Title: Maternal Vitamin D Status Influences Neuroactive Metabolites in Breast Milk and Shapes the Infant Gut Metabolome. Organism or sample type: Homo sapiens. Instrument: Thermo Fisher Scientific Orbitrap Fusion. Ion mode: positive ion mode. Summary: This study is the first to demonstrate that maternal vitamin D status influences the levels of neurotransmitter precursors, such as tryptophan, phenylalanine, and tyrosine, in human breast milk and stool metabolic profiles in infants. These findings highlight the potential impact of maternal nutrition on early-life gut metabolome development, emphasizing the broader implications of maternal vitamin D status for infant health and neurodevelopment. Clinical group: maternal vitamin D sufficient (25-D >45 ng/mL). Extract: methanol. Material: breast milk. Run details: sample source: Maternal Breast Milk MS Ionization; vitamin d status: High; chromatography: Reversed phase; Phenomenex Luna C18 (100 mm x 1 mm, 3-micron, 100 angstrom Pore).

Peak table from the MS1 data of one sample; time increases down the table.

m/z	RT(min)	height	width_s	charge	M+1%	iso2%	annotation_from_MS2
156.9907	14.65	1.5e5	269	-	-	-
129.0546	14.75	1.2e5	3	-	-	-
186.9562	14.81	3.8e5	23	-	-	-
129.0546	14.83	1.2e5	4	-	-	-
171.1492	14.84	3.6e5	11	1	11	-
129.0546	14.92	1.2e5	5	-	-	-
186.9562	14.94	3.8e5	10	-	-	-
129.0546	14.97	1.2e5	2	-	-	-
148.0869	14.98	1.5e5	15	1	11	-
129.0546	15.01	1.2e5	3	-	-	-
113.9637	15.04	3.6e5	42	-	-	-
129.0546	15.06	1.2e5	2	-	-	-
129.0546	15.15	1.2e5	14	-	-	-
251.1641	15.16	1.4e5	8	1	17	-	C15H23O3+
154.9902	15.24	3.6e5	365	-	-	-
186.9562	15.32	3.8e5	15	-	-	-
129.0546	15.48	1.2e5	6	-	-	-
113.9637	15.55	3.4e5	11	-	-	-
129.0546	15.56	1.2e5	4	-	-	-
186.9562	15.56	3.8e5	13	-	-	-
129.0546	15.64	1.1e5	7	-	-	-
136.0215	15.67	6.0e6	4	-	-	-
136.0214	15.77	9.7e6	12	1	7	4
144.1382	15.77	2.3e5	9	1	9	-
129.0546	15.77	1.2e5	10	-	-	-
257.0345	15.79	1.5e5	8	1	10	-
136.0215	15.89	6.6e6	7	-	-	-
230.2478	15.89	2.5e5	8	-	-	-
129.0547	15.92	1.2e5	9	-	-	-
136.0215	16.00	4.2e6	8	-	-	-
137.0249	16.05	2.2e5	14	-	-	-
129.0546	16.07	1.2e5	4	-	-	-
113.9637	16.11	3.4e5	4	-	-	-
186.9562	16.12	3.7e5	15	-	-	-
129.0546	16.16	1.1e5	3	-	-	-
337.1981	16.27	2.5e5	9	1	16	-
129.0546	16.31	1.2e5	12	-	-	-
113.9637	16.34	3.2e5	147	-	-	-
136.0215	16.35	1.3e6	3	-	-	-
136.0215	16.38	1.2e6	3	-	-	-
186.9562	16.42	3.6e5	6	-	-	-
129.0546	16.45	1.2e5	4	-	-	-
186.9562	16.51	3.7e5	6	-	-	-
139.0754	16.55	1.6e5	15	1	9	-
129.0546	16.70	1.2e5	11	-	-	-
303.0583	16.74	2.3e5	65	-	-	-
129.0546	16.83	1.1e5	9	-	-	-
191.1640	16.89	3.3e6	10	1	12	1	C10H23O3+
213.1459	16.89	2.1e6	10	1	10	1
115.1117	16.89	3.1e5	9	1	7	-
173.1536	16.89	3.1e5	9	1	11	-	C10H21O2+
236.2220	16.89	1.3e5	11	1	14	-
290.0810	16.89	1.7e5	9	1	8	-
129.0546	17.00	1.2e5	3	-	-	-
186.9562	17.06	4.1e5	39	-	-	-
304.2994	17.14	1.4e6	7	1	21	2	C21H38N [M]+
129.0546	17.15	1.2e5	13	-	-	-
129.0546	17.26	1.2e5	4	-	-	-
111.0203	17.27	2.8e5	235	-	-	-
129.0546	17.52	1.1e5	5	-	-	-
154.9902	17.57	3.3e5	188	-	-	-
343.2950	17.62	1.5e6	7	1	20	2	C19H39N2O3+
186.9562	17.63	4.2e5	12	-	-	-
192.1383	17.70	1.3e5	8	1	13	-	C12H18NO+
129.0546	17.77	1.2e5	4	-	-	-
181.1223	17.79	1.5e5	10	1	14	-
129.0546	17.85	1.2e5	3	-	-	-
186.9562	17.89	4.2e5	14	-	-	-
169.9773	17.89	1.7e5	661	-	-	-
129.0546	17.91	1.2e5	7	-	-	-
186.9562	18.08	4.1e5	19	-	-	-
158.1539	18.20	3.1e5	11	-	-	-
156.9906	18.21	1.6e5	537	-	-	-
129.0546	18.25	1.2e5	8	-	-	-
111.0203	18.30	3.1e5	66	-	-	-
284.3311	18.34	1.7e5	9	-	-	-
129.0546	18.35	1.1e5	4	-	-	-
186.9562	18.36	4.0e5	3	-	-	-
332.3309	18.39	8.6e5	8	1	23	3
249.2060	18.45	1.2e5	11	-	-	-	C13H29O4+
543.9827	18.48	1.4e5	67	1	17	-
129.0546	18.48	1.1e5	5	-	-	-
294.7509	18.50	2.0e5	12	2	36	-
111.0203	18.54	3.2e5	20	-	-	-
129.0546	18.55	1.2e5	5	-	-	-
186.9562	18.58	4.0e5	17	-	-	-
113.9637	18.73	2.3e5	137	1	3	-
129.0546	18.88	1.2e5	11	-	-	-
285.0657	18.90	3.1e5	11	1	12	-
383.1749	18.90	2.4e5	8	1	22	-
393.2972	18.92	3.4e5	63	1	26	3
186.9562	18.99	3.4e5	10	-	-	-
186.9562	19.08	3.8e5	12	-	-	-
129.0546	19.19	1.3e5	10	-	-	-
186.9562	19.24	3.9e5	9	-	-	-
190.1339	19.29	1.4e5	12	1	13	-
209.1536	19.34	1.4e5	17	1	16	-
129.0546	19.34	1.2e5	3	-	-	-
186.9562	19.39	3.9e5	6	-	-	-
111.0203	19.39	3.5e5	119	-	-	-
129.0546	19.42	1.2e5	6	-	-	-
129.0546	19.46	1.3e5	4	-	-	-
311.1852	19.52	2.0e5	10	1	19	-	C17H27O5+
186.9562	19.54	3.9e5	36	-	-	-
372.3294	19.54	1.3e5	8	1	20	-
371.3096	19.59	1.6e5	5	-	-	-
327.0078	19.65	8.7e5	12	1	10	95
331.0020	19.65	2.6e5	12	1	10	12
360.3626	19.66	2.3e5	8	1	28	4
312.3624	19.66	1.8e5	10	-	-	-
129.0546	19.68	1.2e5	11	-	-	-
129.0546	19.80	1.2e5	7	-	-	-
182.0092	19.82	6.1e5	11	1	10	-
421.3169	19.82	5.0e5	17	1	25	3
414.2150	19.82	1.2e5	12	-	-	-
404.2191	19.83	1.4e5	7	-	-	-
376.2585	19.84	1.1e7	9	1	20	2	C21H34N3O3+
393.2851	19.84	3.0e6	12	1	21	3
398.2409	19.84	8.7e5	12	1	23	2
236.1063	19.84	2.5e5	10	2	24	-
237.1065	19.84	2.4e5	11	2	27	-
129.0546	19.91	1.2e5	3	-	-	-
195.0877	19.94	1.5e5	150	-	-	-
158.9613	20.01	3.2e5	5	-	-	-
129.0546	20.01	1.3e5	4	-	-	-
186.9562	20.08	3.4e5	5	-	-	-
129.0546	20.17	1.3e5	4	-	-	-
129.0546	20.31	1.3e5	5	-	-	-
158.9613	20.34	3.0e5	11	-	-	-
186.1852	20.40	3.0e5	2	-	-	-
129.0546	20.41	1.4e5	6	-	-	-
129.0546	20.43	1.3e5	6	-	-	-
158.9613	20.52	3.0e5	38	-	-	-
198.1852	20.59	3.4e5	10	1	14	-
129.0546	20.61	1.4e5	8	-	-	-
186.9562	20.68	3.3e5	8	-	-	-
129.0546	20.82	1.3e5	6	-	-	-
111.0203	20.98	3.3e5	33	-	-	-
244.2269	20.98	1.1e6	10	1	15	-	N-lauroylethanolamine, C14H29NO2 [M+H]+
186.9562	20.98	3.3e5	52	-	-	-
129.0546	21.00	1.4e5	11	-	-	-
340.3937	21.04	4.1e5	10	1	25	3
158.9613	21.06	2.7e5	46	-	-	-
129.0546	21.12	1.4e5	6	-	-	-
112.0180	21.17	1.3e5	607	-	-	-
129.0546	21.23	1.5e5	4	-	-	-
111.0203	21.25	3.2e5	2	-	-	-
129.0546	21.26	1.4e5	2	-	-	-
111.0203	21.29	3.5e5	21	-	-	-
478.2921	21.34	3.4e5	10	1	28	-
520.3390	21.39	1.5e5	10	1	32	6
129.0546	21.46	1.5e5	21	-	-	-
371.3008	21.50	1.2e5	7	1	19	-
111.0203	21.64	3.1e5	2	-	-	-
147.0652	21.70	1.2e5	45	-	-	-
129.0546	21.74	1.6e5	9	-	-	-
111.0203	21.75	3.3e5	14	-	-	-
399.3576	21.79	8.9e5	10	1	28	-
439.2374	21.92	4.3e5	11	1	25	-
311.1263	21.92	3.3e5	11	1	16	41
111.0203	21.92	3.2e5	9	-	-	-
139.9879	21.92	2.9e5	822	1	5	40
313.0970	21.92	2.6e5	17	1	15	-
184.9855	21.94	1.4e5	13	-	-	-
388.3418	21.95	2.4e5	313	-	-	-	C22H46NO4+
416.3730	21.95	2.1e5	14	1	24	4
371.3007	22.01	1.3e5	26	1	21	-
147.0652	22.05	1.2e5	30	-	-	-
111.0203	22.07	3.2e5	8	-	-	-
129.0546	22.15	1.8e5	33	-	-	-
111.0203	22.24	3.3e5	11	-	-	-
147.0652	22.26	1.3e5	8	-	-	-
129.0546	22.35	1.7e5	4	-	-	-
111.0203	22.38	3.1e5	3	-	-	-
279.1590	22.41	1.2e5	14	-	-	-
368.4246	22.44	2.5e6	10	1	25	4
371.3008	22.49	1.5e5	23	1	23	-
129.0546	22.52	1.7e5	9	-	-	-
129.0546	22.56	1.7e5	4	-	-	-
207.1009	22.58	1.6e5	12	2	23	-
257.2111	22.63	1.3e5	9	1	18	-
371.3009	22.69	1.4e5	4	1	21	-
371.3013	22.71	1.3e5	10	-	-	-
147.0652	22.75	1.3e5	22	-	-	-
147.0652	22.80	1.3e5	5	-	-	-
111.0203	22.83	3.2e5	28	-	-	-
480.3078	22.84	1.4e5	12	-	-	-	LPE 18:1, C23H46NO7P [M+H]+
371.3030	22.96	1.5e5	9	-	-	-
267.1719	22.96	2.1e5	10	-	-	-	C12H28O4P+
371.3002	23.04	1.5e5	3	1	21	-
195.0877	23.07	1.4e5	51	-	-	-
211.1805	23.09	1.4e5	11	-	-	-
147.0652	23.09	1.3e5	14	-	-	-
147.0651	23.11	1.2e5	2	-	-	-
338.3417	23.22	1.8e5	369	1	28	-	C22H43NO [M+H]+
235.1692	23.24	3.0e5	12	-	-	-
371.3008	23.26	1.3e5	14	-	-	-
147.0652	23.27	1.3e5	9	-	-	-
111.0203	23.28	3.3e5	41	-	-	-
147.0652	23.30	1.3e5	2	-	-	-
195.0877	23.32	1.3e5	8	-	-	-
147.0652	23.33	1.3e5	4	-	-	-
371.3008	23.45	1.3e5	15	-	-	-
371.3289	23.47	1.3e5	45	-	-	-
371.3005	23.52	1.2e5	2	-	-	-
371.3008	23.58	1.5e5	6	1	21	-
111.0203	23.60	3.1e5	10	-	-	-
195.0877	23.61	1.3e5	27	-	-	-
295.2267	23.62	3.1e5	11	1	21	-	FA 18:3;O, C18H30O3 [M+H]+
136.0216	23.63	1.4e5	212	-	-	-	C7H6NS+
371.3008	23.65	1.4e5	14	-	-	-
147.0652	23.69	1.3e5	30	-	-	-
111.0203	23.73	3.1e5	2	-	-	-
111.0203	23.82	3.2e5	19	-	-	-
273.2617	23.86	1.1e5	11	-	-	-
272.2583	23.90	6.5e5	11	-	-	-	NAE 14:0, C16H33NO2 [M+H]+
371.3008	23.93	1.3e5	6	-	-	-
295.2267	23.98	2.7e5	11	1	22	-
195.0876	23.98	1.3e5	6	-	-	-
129.0546	24.04	2.1e5	163	-	-	-	C6H9O3+
399.2502	24.05	2.0e5	10	1	22	-	C18H40O7P+
195.0877	24.08	1.3e5	137	-	-	-
307.1899	24.18	2.9e5	125	-	-	-
427.3890	24.19	3.8e5	10	1	29	-
111.0203	24.26	3.2e5	24	-	-	-
371.3010	24.30	1.5e5	17	-	-	-
313.1433	24.34	1.4e5	12	1	21	-	C19H21O4+
147.0652	24.36	1.4e5	42	-	-	-
371.3036	24.42	1.4e5	4	-	-	-
371.3009	24.46	1.4e5	24	1	22	-
308.1877	24.46	1.3e5	106	2	36	-
279.2318	24.52	1.4e5	11	1	19	-
297.2423	24.53	2.0e5	11	1	20	-
386.1608	24.54	3.1e5	10	1	24	3
371.3290	24.59	1.3e5	86	-	-	-
111.0203	24.62	3.4e5	16	-	-	-
279.1590	24.75	2.8e5	13	1	18	-
149.0233	24.76	1.9e5	15	-	-	-
393.2971	24.81	1.1e6	172	1	26	3
339.1576	24.81	3.4e5	12	1	17	39
184.9855	24.81	1.5e5	14	-	-	-
409.2711	24.81	1.3e5	132	1	27	-
371.3009	24.94	1.5e5	20	-	-	-
111.0203	24.97	2.8e5	3	-	-	-
111.0203	25.01	2.8e5	6	-	-	-
147.0652	25.07	1.4e5	27	-	-	-
371.3019	25.07	1.3e5	14	-	-	-
283.2631	25.08	1.5e5	11	-	-	-	C18H35O2+
147.0651	25.11	1.3e5	4	-	-	-
371.3011	25.13	1.3e5	8	1	20	-
371.3007	25.24	1.5e5	4	1	21	-
147.0652	25.25	1.3e5	22	-	-	-
111.0203	25.27	2.4e5	17	-	-	-
144.9821	25.29	1.5e5	209	-	-	-
331.2128	25.38	1.7e5	11	2	37	-
285.2423	25.41	3.8e5	11	-	-	-	C17H33O3+
303.2529	25.41	1.5e5	12	1	18	-	C17H35O4+
221.1165	25.42	2.5e5	13	2	25	-
147.0652	25.53	1.3e5	2	-	-	-
371.3036	25.55	1.2e5	7	-	-	-
111.0203	25.59	2.6e5	5	-	-	-
371.3009	25.61	1.4e5	25	1	22	-
129.0546	25.68	1.9e5	131	-	-	-	C6H9O3+
147.0652	25.68	1.3e5	21	-	-	-
371.3006	25.77	1.3e5	6	1	21	-
221.1166	25.79	1.5e5	13	-	-	-
371.3012	25.80	1.2e5	7	1	22	-
371.3010	25.87	1.3e5	8	-	-	-
147.0652	25.97	1.3e5	17	-	-	-
371.3018	26.00	1.2e5	12	-	-	-
111.0203	26.07	2.7e5	31	-	-	-
371.3008	26.07	1.2e5	16	1	23	-
147.0652	26.28	1.2e5	9	-	-	-
124.0870	26.34	1.2e5	39	-	-	-
124.0869	26.49	1.2e5	2	-	-	-
457.3885	26.60	5.5e5	218	1	27	-
124.0869	26.63	1.2e5	13	-	-	-
300.2896	26.70	3.6e5	10	1	21	2
124.0869	26.83	1.2e5	8	-	-	-
522.5965	26.87	2.3e5	12	1	41	8
124.0869	26.90	1.2e5	5	-	-	-
111.0203	26.93	2.2e5	2	-	-	-
111.0203	26.97	2.1e5	9	-	-	-
136.0215	27.00	1.3e5	5	-	-	-
476.4021	27.07	7.4e5	207	1	15	-
363.2203	27.07	7.1e5	40	1	12	2
498.4150	27.07	5.9e5	93	1	31	-
477.3960	27.07	1.6e5	102	-	-	-
136.0216	27.07	1.3e5	12	-	-	-	C7H6NS+
433.2980	27.07	1.2e5	277	1	19	-
190.9573	27.08	1.2e5	46	-	-	-
124.0869	27.15	1.4e5	21	-	-	-	C6H10N3+
188.9576	27.15	1.2e5	132	-	-	-
111.0203	27.16	1.7e5	2	-	-	-
144.9821	27.27	2.0e5	115	-	-	-
111.0203	27.29	2.0e5	9	-	-	-
136.0216	27.31	1.3e5	21	-	-	-	C7H6NS+
124.0869	27.39	1.4e5	5	-	-	-
111.0203	27.43	1.7e5	12	-	-	-
139.9879	27.50	1.2e5	2	-	-	-
475.3985	27.51	3.3e6	44	-	-	-
426.3579	27.51	2.5e5	39	1	23	6
124.0869	27.54	1.4e5	6	-	-	-
111.0203	27.56	1.5e5	5	-	-	-
550.6278	27.58	4.7e5	12	1	42	9
111.0203	27.60	1.5e5	8	-	-	-
124.0869	27.60	1.5e5	10	-	-	-
124.0869	27.73	1.5e5	7	-	-	-	C6H10N3+
136.0216	27.73	1.3e5	16	-	-	-	C7H6NS+
146.9803	27.81	1.1e5	34	-	-	-
124.0869	27.86	1.4e5	7	-	-	-
235.1322	28.00	1.2e5	18	-	-	-
313.2734	28.00	1.6e6	9	1	19	2
601.4851	28.00	8.0e5	101	1	45	8
331.2842	28.00	2.4e5	10	1	20	-
124.0869	28.12	1.4e5	8	-	-	-
136.0216	28.12	1.4e5	3	-	-	-	C7H6NS+
136.0216	28.15	1.5e5	11	-	-	-	C7H6NS+
124.0869	28.20	1.4e5	5	-	-	-
124.0869	28.24	1.5e5	22	-	-	-	C6H10N3+
144.9821	28.25	2.5e5	45	-	-	-
146.9803	28.27	1.1e5	4	-	-	-
136.0215	28.33	1.5e5	5	-	-	-
136.0216	28.39	1.5e5	4	-	-	-
498.4512	28.47	2.8e5	39	1	36	6
136.0216	28.53	1.5e5	3	-	-	-
190.9573	28.53	1.4e5	88	-	-	-
188.9576	28.58	1.3e5	72	-	-	-
136.0216	28.59	1.5e5	5	-	-	-
146.9803	28.61	1.1e5	2	-	-	-
144.9821	28.66	2.6e5	25	-	-	-
124.0869	28.66	1.7e5	8	-	-	-	C6H10N3+
136.0215	28.70	1.6e5	2	-	-	-
146.9803	28.75	1.2e5	9	-	-	-
144.9821	28.76	2.5e5	8	-	-	-
136.0215	28.83	1.9e5	7	-	-	-
144.9821	28.97	2.8e5	16	-	-	-
136.0215	28.97	2.0e5	4	-	-	-
124.0869	28.97	1.7e5	21	-	-	-
136.0216	29.00	1.8e5	6	-	-	-
144.9821	29.12	2.6e5	5	-	-	-
136.0216	29.12	2.1e5	10	-	-	-	C7H6NS+
146.9803	29.12	1.2e5	7	-	-	-
146.9803	29.17	1.2e5	3	-	-	-
144.9821	29.29	2.6e5	11	-	-	-
136.0216	29.29	2.1e5	7	-	-	-	C7H6NS+
124.0869	29.29	1.8e5	40	-	-	-
136.0216	29.46	1.9e5	6	-	-	-
144.9821	29.50	2.5e5	20	-	-	-
625.4640	29.50	2.2e5	5	1	38	11
136.0215	29.50	2.0e5	3	-	-	-
305.1570	29.50	1.1e5	13	1	13	-
498.4154	29.61	3.4e5	7	1	29	5
136.0216	29.61	2.1e5	6	-	-	-
146.9803	29.63	1.1e5	4	-	-	-
136.0216	29.66	1.9e5	4	-	-	-
144.9821	29.72	2.4e5	13	-	-	-
136.0215	29.72	1.9e5	4	-	-	-
136.0216	29.78	1.7e5	4	-	-	-
498.4154	29.88	3.5e5	5	1	31	5
136.0216	29.88	1.8e5	5	-	-	-
124.0869	29.90	1.3e5	2	-	-	-
124.0869	29.96	1.4e5	18	-	-	-	C6H10N3+
144.9821	29.97	2.5e5	12	-	-	-
136.0216	29.97	1.9e5	6	-	-	-
475.3991	30.04	1.8e6	5	-	-	-
136.0216	30.04	1.8e5	6	-	-	-
136.0216	30.11	1.5e5	2	-	-	-
136.0216	30.25	1.6e5	5	-	-	-
144.9821	30.45	2.5e5	33	-	-	-
136.0216	30.48	2.2e5	12	-	-	-	C7H6NS+
475.3991	30.52	1.8e6	2	-	-	-
457.3888	30.52	2.9e5	20	1	28	5
136.0216	30.52	2.0e5	4	-	-	-
136.0215	30.60	2.0e5	4	-	-	-
144.9821	30.68	2.6e5	13	-	-	-
136.0215	30.68	2.1e5	10	1	8	-	C7H6NS+
498.4154	30.78	4.0e5	4	1	29	5
581.4382	30.78	2.1e5	26	1	42	-
124.0870	30.80	1.6e5	4	-	-	-
144.9821	30.89	2.2e5	7	-	-	-
136.0215	31.03	2.1e5	2	-	-	-
136.0215	31.09	2.1e5	3	-	-	-
136.0215	31.22	2.4e5	9	1	7	-
144.9821	31.22	2.4e5	37	-	-	-
124.0869	31.22	1.7e5	28	-	-	-
475.3991	31.23	1.8e6	11	1	25	5
601.4854	31.23	7.1e5	12	1	45	12
498.4154	31.23	3.2e5	6	1	36	6
457.3888	31.23	2.8e5	12	1	27	-
433.2982	31.23	2.4e5	13	1	20	10
625.4640	31.23	2.2e5	13	1	42	9
136.0216	31.28	2.1e5	5	-	-	-
124.0871	31.33	1.2e5	4	-	-	-
136.0215	31.47	2.1e5	4	-	-	-	C7H6NS+
146.9803	31.50	1.2e5	3	-	-	-
136.0216	31.62	2.0e5	7	-	-	-
498.4154	31.63	3.0e5	5	-	-	-
144.9821	31.73	2.5e5	9	-	-	-
146.9803	31.77	1.2e5	12	-	-	-
